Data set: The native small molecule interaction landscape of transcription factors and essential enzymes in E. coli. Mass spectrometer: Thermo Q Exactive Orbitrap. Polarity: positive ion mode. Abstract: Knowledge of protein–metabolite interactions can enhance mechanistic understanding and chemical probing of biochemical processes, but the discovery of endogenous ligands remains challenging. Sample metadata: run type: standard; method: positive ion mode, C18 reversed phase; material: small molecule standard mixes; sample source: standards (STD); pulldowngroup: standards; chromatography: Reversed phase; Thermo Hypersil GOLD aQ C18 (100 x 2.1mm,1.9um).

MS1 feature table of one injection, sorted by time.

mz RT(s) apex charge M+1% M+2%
258.902 12 3.4e5 - - -
272.855 13 3.4e5 - - -
182.903 26 1.8e6 - - -
248.901 26 3.6e5 - - -
217.105 27 4.6e5 - - -
283.011 29 3.7e6 1 8 7
205.069 29 3.5e6 - - -
173.042 29 1.9e6 - - -
272.982 29 1.7e6 - - -
365.106 29 1.4e6 - - -
253.050 29 9.5e5 - - -
443.049 29 8.5e5 - - -
298.097 29 6.8e5 - - -
255.016 29 6.4e5 - - -
240.956 29 5.6e5 - - -
274.979 29 5.3e5 - - -
278.009 29 4.8e5 - - -
365.089 29 4.6e5 - - -
252.985 29 4.1e5 - - -
237.006 29 3.9e5 - - -
250.985 29 4.7e6 - - -
185.092 29 4.1e6 1 10 -
363.024 29 1.8e6 - - -
395.050 29 1.2e6 - - -
234.990 29 7.3e5 - - -
237.108 29 4.0e5 - - -
296.988 29 3.9e5 - - -
315.019 31 3.3e6 - - -
236.113 31 9.5e5 - - -
399.145 31 9.1e5 1 14 -
259.104 31 5.2e5 - - -
218.102 31 3.4e5 - - -
269.937 31 2.2e7 1 4 13
246.931 31 5.8e6 - - -
191.923 31 4.7e6 - - -
273.962 31 2.9e6 1 6 9
209.934 31 2.5e6 - - -
264.968 31 2.0e6 - - -
301.957 31 1.4e6 1 6 8
267.942 31 1.3e6 - - -
347.951 31 1.2e6 - - -
168.917 31 1.1e6 - - -
195.949 31 9.1e5 - - -
245.968 31 7.9e5 - - -
223.944 31 5.7e5 - - -
310.988 31 4.3e5 - - -
193.919 31 4.1e5 - - -
170.914 31 4.1e5 - - -
415.867 31 4.0e5 - - -
244.936 31 3.6e5 - - -
217.014 32 1.9e7 1 4 22
166.072 32 6.8e6 1 7 -
297.963 32 4.8e6 - - -
153.010 32 4.7e6 - - -
249.983 32 4.7e6 - - -
327.997 32 4.7e6 1 28 10
287.978 32 3.7e6 1 6 9
238.032 32 3.4e6 1 7 20
205.993 32 2.5e6 - - -
266.027 32 2.1e6 1 8 5
248.928 32 2.0e6 1 3 6
260.956 32 1.8e6 1 4 16
245.009 32 1.7e6 - - -
283.983 32 1.7e6 - - -
150.951 32 1.4e6 - - -
213.963 32 9.8e5 1 6 50
294.991 32 9.7e5 1 6 -
228.965 32 9.6e5 - - -
154.008 32 7.7e5 - - -
219.949 32 6.8e5 - - -
294.981 32 6.8e5 - - -
259.983 32 6.7e5 - - -
252.965 32 6.2e5 - - -
298.963 32 6.2e5 - - -
167.487 32 6.0e5 - - -
174.495 32 5.1e5 - - -
212.934 32 4.8e5 - - -
299.959 32 4.5e5 - - -
212.955 32 4.3e5 - - -
154.993 32 4.0e5 - - -
241.973 32 3.9e5 - - -
167.954 32 3.9e5 - - -
179.954 32 3.7e5 - - -
221.006 32 3.5e5 - - -
153.512 32 3.5e5 - - -
239.958 32 3.3e5 - - -
210.954 32 3.2e5 - - -
231.030 33 6.5e5 - - -
273.004 33 5.4e5 - - -
256.960 34 4.9e7 1 4 7
254.964 34 3.0e6 - - -
163.512 34 2.0e6 - - -
225.010 34 7.2e5 1 13 20
212.970 34 3.9e5 - - -
306.986 34 3.3e5 - - -
294.009 35 3.9e6 1 9 -
240.987 35 2.3e6 1 6 10
255.963 35 1.7e6 - - -
266.014 35 1.6e6 - - -
248.004 35 8.6e5 - - -
